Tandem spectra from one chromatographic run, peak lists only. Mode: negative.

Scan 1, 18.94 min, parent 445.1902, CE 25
(202.0501;7) (202.0788;100) (202.1010;10) (202.1074;4) (202.1141;4) (202.8881;4) (445.1900;56)

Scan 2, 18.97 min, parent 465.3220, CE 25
(202.0788;100) (202.1009;11) (202.1075;6) (202.1135;3) (465.3227;57)

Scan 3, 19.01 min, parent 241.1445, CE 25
(197.1547;24) (202.0788;100) (202.1013;10) (202.8879;4) (241.1449;5)

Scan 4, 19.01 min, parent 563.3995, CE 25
(170.0644;5) (202.0499;8) (202.0788;100) (202.1012;10) (202.1142;3) (392.3285;5)

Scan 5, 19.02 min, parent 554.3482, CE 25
(164.0718;4) (202.0437;6) (202.0788;100) (202.1012;10) (202.1075;5) (202.8885;3) (554.3484;30)

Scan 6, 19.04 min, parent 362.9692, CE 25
(118.9923;20) (168.9894;62) (202.0434;5) (202.0788;100) (202.1012;13) (202.1078;6) (318.9797;47) (319.9823;4)

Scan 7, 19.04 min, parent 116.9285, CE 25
(71.0499;3) (73.0291;15) (99.0086;2) (99.9255;50) (116.9282;100)

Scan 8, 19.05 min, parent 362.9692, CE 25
(118.9924;16) (168.9893;51) (202.0433;4) (202.0788;100) (202.1011;12) (202.1078;6) (318.9798;40) (319.9830;4)

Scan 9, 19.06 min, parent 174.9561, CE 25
(93.8645;15) (118.9660;62) (145.9050;22) (146.9610;100) (150.9230;18) (150.9397;33)

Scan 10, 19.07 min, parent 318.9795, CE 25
(118.9923;39) (168.9893;100) (202.0788;56) (202.1009;7) (202.1075;3) (318.9797;70)

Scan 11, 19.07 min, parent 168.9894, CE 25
(126.0518;3) (150.9355;4) (150.9419;3) (168.9893;100)

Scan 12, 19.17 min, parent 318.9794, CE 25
(118.9923;43) (168.9893;100) (169.9926;5) (202.0788;97) (202.1010;10) (202.1075;6) (318.9797;65)

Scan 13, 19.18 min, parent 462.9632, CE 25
(202.0437;6) (202.0788;100) (202.1012;10) (202.1075;5) (202.8873;5) (418.9743;3)

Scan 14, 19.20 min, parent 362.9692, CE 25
(118.9923;15) (168.9893;56) (202.0788;100) (202.1011;11) (202.1074;5) (202.1139;3) (202.8885;3) (318.9799;47)

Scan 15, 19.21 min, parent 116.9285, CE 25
(73.0291;14) (99.9255;46) (116.9282;100)

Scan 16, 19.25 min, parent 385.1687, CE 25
(96.9598;20) (202.0387;3) (202.0788;100) (202.1011;11) (202.1075;5) (202.1135;3) (385.1691;84)

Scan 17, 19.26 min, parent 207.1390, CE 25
(202.0390;3) (202.0428;3) (202.0788;100) (202.1013;11) (202.1073;4) (202.8890;3) (207.1391;35)

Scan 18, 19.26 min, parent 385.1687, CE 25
(96.9597;18) (202.0500;9) (202.0788;100) (202.1011;10) (202.1075;3) (202.1136;4) (385.1695;32)

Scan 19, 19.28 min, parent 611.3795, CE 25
(202.0433;6) (202.0788;100) (202.1011;9) (202.1079;6) (611.3816;23)

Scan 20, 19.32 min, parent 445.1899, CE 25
(202.0445;4) (202.0500;7) (202.0788;100) (202.1010;10) (202.1074;4) (202.8888;3) (445.1911;20)

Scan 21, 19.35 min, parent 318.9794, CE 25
(118.9923;43) (168.9893;100) (202.0788;64) (202.1013;8) (202.1074;4) (318.9798;96)

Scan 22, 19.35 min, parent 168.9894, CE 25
(57.9233;2) (58.0902;3) (66.0077;3) (68.0253;2) (102.9591;3) (168.9893;100)

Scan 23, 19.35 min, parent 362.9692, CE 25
(118.9923;16) (168.9893;42) (202.0788;100) (202.1010;11) (202.1075;5) (318.9797;31)

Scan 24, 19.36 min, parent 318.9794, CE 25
(118.9923;41) (168.9893;100) (169.9928;4) (202.0788;95) (202.1010;10) (202.1076;6) (318.9798;71)

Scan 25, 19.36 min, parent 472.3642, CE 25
(202.0445;5) (202.0497;6) (202.0788;100) (202.1012;10) (202.1074;5) (283.2646;15)

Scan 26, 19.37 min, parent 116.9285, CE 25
(71.0499;2) (73.0291;13) (99.9255;49) (116.9282;100)

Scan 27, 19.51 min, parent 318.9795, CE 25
(118.9923;41) (168.9893;100) (202.0788;54) (202.1010;7) (318.9798;62)

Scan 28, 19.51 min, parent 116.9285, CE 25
(71.0498;2) (73.0290;18) (99.9254;47) (116.9282;100)

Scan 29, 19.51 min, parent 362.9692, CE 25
(118.9923;15) (168.9893;49) (202.0387;3) (202.0788;100) (202.1012;11) (202.1075;6) (202.1135;4) (318.9797;39) (319.9821;3)

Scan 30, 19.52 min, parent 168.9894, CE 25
(51.4684;2) (52.8332;2) (62.0783;2) (71.1829;2) (79.6893;2) (90.7939;2) (99.9926;2) (130.6467;2) (168.9893;100)

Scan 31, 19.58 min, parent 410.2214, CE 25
(202.0499;8) (202.0788;100) (202.1010;9) (202.8886;4)

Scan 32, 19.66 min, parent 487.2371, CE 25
(202.0499;10) (202.0788;100) (202.1013;11) (202.1142;4) (202.8875;3) (487.2371;74)

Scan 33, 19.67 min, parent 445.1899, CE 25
(202.0788;100) (202.1013;10) (202.1073;4) (202.1136;3) (445.1912;12)

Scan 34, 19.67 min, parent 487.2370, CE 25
(202.0501;7) (202.0788;100) (202.1012;10) (202.1074;4) (202.1135;4) (487.2371;33)

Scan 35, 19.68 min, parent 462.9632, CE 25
(202.0382;4) (202.0502;7) (202.0788;100) (202.1011;10) (202.1078;4) (202.1135;3) (202.8880;3)

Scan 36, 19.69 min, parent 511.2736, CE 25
(96.9598;3) (202.0385;3) (202.0432;4) (202.0504;7) (202.0788;100) (202.1011;11) (202.1078;4) (511.2749;23)

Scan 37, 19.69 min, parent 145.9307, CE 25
(83.0499;77) (87.0085;39) (100.9333;100) (101.0606;58)

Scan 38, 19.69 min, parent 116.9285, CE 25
(73.0291;13) (99.9255;48) (116.9282;100)

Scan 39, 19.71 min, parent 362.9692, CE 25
(118.9923;20) (168.9893;63) (202.0788;100) (202.0959;15) (202.1008;9) (202.1076;6) (318.9797;52) (319.9832;3)

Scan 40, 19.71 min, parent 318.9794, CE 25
(118.9923;40) (168.9893;100) (202.0788;56) (202.1006;6) (318.9797;62)

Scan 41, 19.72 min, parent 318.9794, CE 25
(118.9923;36) (168.9893;91) (169.9929;5) (202.0788;100) (202.1011;11) (202.1075;5) (202.1137;4) (202.8884;4) (318.9798;69)

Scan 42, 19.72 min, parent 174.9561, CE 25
(51.9476;18) (53.6431;16) (55.7149;16) (70.3275;16) (71.2240;16) (75.1133;15) (77.4073;19) (86.5337;16) (89.8499;19) (102.6780;17) (118.9660;36) (146.9610;100)

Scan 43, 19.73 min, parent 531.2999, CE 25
(202.0788;100) (202.1011;9) (202.1074;5) (202.8857;3)

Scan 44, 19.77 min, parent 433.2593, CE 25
(202.0434;4) (202.0788;100) (202.1009;10) (202.1077;6) (202.8868;3) (387.2542;33) (388.2576;8)

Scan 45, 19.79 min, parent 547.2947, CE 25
(202.0788;100) (202.1013;10) (202.1137;3) (202.8873;3) (547.2964;18)

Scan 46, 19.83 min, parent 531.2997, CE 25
(202.0501;7) (202.0788;100) (202.1012;9) (202.1078;3) (202.1137;4) (531.3012;26)

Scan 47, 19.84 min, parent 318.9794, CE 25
(118.9923;36) (168.9893;91) (169.9926;6) (202.0788;100) (202.1009;11) (202.1076;5) (318.9797;86)

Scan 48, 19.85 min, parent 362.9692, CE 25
(118.9924;20) (168.9893;56) (202.0788;100) (202.1012;11) (202.1075;5) (202.1135;4) (318.9798;59) (319.9833;3)

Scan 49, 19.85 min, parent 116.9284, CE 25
(71.0499;2) (73.0291;15) (99.9255;59) (116.9282;100)

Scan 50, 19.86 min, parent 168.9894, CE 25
(51.3721;3) (54.2723;3) (64.0448;3) (92.0990;3) (93.3323;3) (113.3970;3) (168.9893;100)

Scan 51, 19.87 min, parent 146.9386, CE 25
(54.0341;69) (58.9586;63) (59.0136;85) (76.8724;63) (78.0220;62) (81.0756;63) (102.9486;100)

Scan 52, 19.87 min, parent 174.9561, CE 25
(61.0113;17) (72.8956;18) (118.9660;54) (146.9612;100) (148.1050;19) (150.9263;20) (150.9347;25) (150.9427;18)

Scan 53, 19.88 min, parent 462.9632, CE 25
(202.0497;10) (202.0788;100) (202.1013;10) (202.1144;3)

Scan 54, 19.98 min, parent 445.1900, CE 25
(96.9598;9) (202.0788;100) (202.1010;11) (202.1138;4) (445.1906;48)

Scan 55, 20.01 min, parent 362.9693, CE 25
(118.9923;16) (168.9893;44) (202.0788;100) (202.1012;12) (202.1074;4) (202.1138;4) (318.9797;38) (319.9829;4)

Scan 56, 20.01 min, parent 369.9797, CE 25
(202.0499;8) (202.0788;100) (202.1013;10) (202.1143;3) (218.9863;4)

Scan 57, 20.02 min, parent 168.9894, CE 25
(52.8800;2) (53.1223;2) (56.6317;2) (58.3884;2) (61.6238;2) (62.5321;2) (69.4864;3) (71.7632;2) (93.4932;2) (93.6279;2) (93.7065;2) (95.4581;2) (123.8912;2) (168.9894;100)

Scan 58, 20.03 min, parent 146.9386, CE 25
(55.4888;97) (59.0135;100) (101.7598;80) (113.3303;75)

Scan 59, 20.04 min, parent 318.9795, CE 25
(118.9923;41) (168.9893;100) (202.0788;53) (202.1013;7) (318.9798;71)

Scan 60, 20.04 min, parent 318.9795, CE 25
(118.9924;41) (168.9894;98) (169.9929;4) (202.0438;7) (202.0504;6) (202.0788;100) (202.1011;10) (202.1078;6) (318.9796;71)

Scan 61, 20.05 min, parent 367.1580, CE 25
(96.9598;6) (202.0442;5) (202.0788;100) (202.1013;9) (202.1075;6) (202.8879;3) (367.1588;13)

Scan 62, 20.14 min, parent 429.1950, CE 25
(96.9598;5) (202.0498;6) (202.0788;100) (202.1011;11) (202.1074;4) (202.1140;3) (202.8871;3) (429.1956;34)

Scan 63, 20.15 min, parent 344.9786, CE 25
(202.0499;8) (202.0788;100) (202.1012;10) (202.1143;3) (202.8895;3)

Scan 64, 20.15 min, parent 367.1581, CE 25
(96.9597;7) (202.0501;9) (202.0788;100) (202.1011;9) (367.1588;23)

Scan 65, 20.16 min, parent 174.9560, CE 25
(118.9658;34) (131.0700;15) (146.9609;100) (150.9362;25) (150.9420;13)

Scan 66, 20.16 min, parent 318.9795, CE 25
(118.9923;39) (168.9893;100) (202.0788;55) (202.1010;6) (318.9797;67)

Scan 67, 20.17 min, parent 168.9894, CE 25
(51.1526;2) (53.3795;2) (53.4222;2) (59.2108;2) (59.5240;2) (62.8482;2) (66.3070;2) (107.5621;2) (168.9893;100)

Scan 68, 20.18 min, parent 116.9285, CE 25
(73.0291;12) (99.0084;1) (99.9255;49) (116.9282;100)

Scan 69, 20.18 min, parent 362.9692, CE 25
(118.9924;15) (168.9894;47) (202.0500;10) (202.0788;100) (202.1010;9) (202.1074;4) (202.1137;3) (202.8862;5) (318.9797;33) (319.9822;4)

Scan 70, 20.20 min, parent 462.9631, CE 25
(202.0500;7) (202.0788;100) (202.1010;10)

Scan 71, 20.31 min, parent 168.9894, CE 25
(53.6523;2) (56.4972;2) (60.0853;2) (83.6113;2) (118.2769;2) (123.1914;2) (158.8721;2) (168.9893;100)

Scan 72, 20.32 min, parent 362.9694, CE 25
(118.9923;19) (168.9893;57) (202.0788;100) (202.0961;12) (202.1007;9) (202.1076;5) (318.9798;63) (319.9835;4)

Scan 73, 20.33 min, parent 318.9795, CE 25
(118.9923;41) (168.9893;100) (202.0788;62) (202.1010;7) (202.1075;3) (318.9797;76)

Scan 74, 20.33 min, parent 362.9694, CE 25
(118.9923;14) (168.9893;42) (202.0500;7) (202.0788;100) (202.1010;12) (202.1075;4) (202.1136;4) (318.9797;35) (319.9832;4)

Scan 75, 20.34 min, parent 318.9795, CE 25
(118.9924;40) (168.9893;100) (169.9927;5) (202.0788;94) (202.1012;11) (202.1140;3) (318.9798;59)

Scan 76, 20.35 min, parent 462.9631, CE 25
(202.0315;3) (202.0500;7) (202.0788;100) (202.1011;10) (202.1075;5)

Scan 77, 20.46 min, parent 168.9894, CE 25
(98.0861;2) (99.0941;1) (106.0092;2) (111.0625;1) (168.9893;100)

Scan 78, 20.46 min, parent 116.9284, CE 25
(71.0499;2) (73.0291;12) (99.9254;54) (116.9282;100)

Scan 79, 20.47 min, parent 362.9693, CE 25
(118.9923;18) (168.9893;53) (202.0439;5) (202.0499;4) (202.0788;100) (202.1012;11) (202.1075;5) (318.9798;50)

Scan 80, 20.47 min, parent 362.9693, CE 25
(118.9923;12) (168.9893;39) (202.0788;100) (202.1009;10) (318.9799;33) (319.9829;3)

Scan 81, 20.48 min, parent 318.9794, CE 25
(118.9923;40) (168.9893;100) (202.0788;56) (202.1011;6) (318.9797;70)

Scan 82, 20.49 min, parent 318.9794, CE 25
(118.9923;39) (168.9893;100) (169.9927;5) (202.0788;99) (202.1012;10) (202.1076;6) (202.1198;4) (318.9797;63)

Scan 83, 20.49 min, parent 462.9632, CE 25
(202.0443;5) (202.0501;7) (202.0788;100) (202.1010;9) (202.1074;4)

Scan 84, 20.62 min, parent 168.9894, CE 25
(70.9904;2) (83.9150;2) (102.9896;1) (168.9894;100)

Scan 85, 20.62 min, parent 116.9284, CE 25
(73.0290;13) (99.0085;2) (99.9254;54) (116.9282;100)

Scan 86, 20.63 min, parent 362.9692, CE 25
(118.9923;16) (168.9893;56) (202.0788;100) (202.1010;11) (202.1074;5) (318.9798;45)

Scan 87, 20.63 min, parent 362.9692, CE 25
(118.9924;13) (168.9893;39) (202.0788;100) (202.1008;10) (202.1074;5) (202.1145;3) (202.8885;3) (318.9797;41)

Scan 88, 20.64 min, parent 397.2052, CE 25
(96.9597;9) (202.0500;9) (202.0788;100) (202.1010;9) (202.1145;4) (397.2060;24)

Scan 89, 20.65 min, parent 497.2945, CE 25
(96.9598;4) (202.0437;5) (202.0788;100) (202.1011;10) (202.1074;5) (497.2960;26)

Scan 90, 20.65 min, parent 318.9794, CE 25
(118.9923;39) (168.9893;100) (202.0788;60) (202.1009;6) (202.1075;4) (318.9798;91)

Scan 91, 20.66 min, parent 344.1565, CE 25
(202.0437;6) (202.0788;100) (202.1011;10) (202.1075;4) (344.1573;11)

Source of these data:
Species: Homo sapiens
Instrument: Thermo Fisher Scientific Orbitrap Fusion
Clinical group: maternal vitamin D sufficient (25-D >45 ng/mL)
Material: infant stool
Extract: methanol
Sample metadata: sample source: Infant Stool MS Ionization; vitamin d status: High; chromatography: Reversed phase; Phenomenex Luna C18 (100 mm x 1 mm, 3-micron, 100 angstrom Pore)
Study: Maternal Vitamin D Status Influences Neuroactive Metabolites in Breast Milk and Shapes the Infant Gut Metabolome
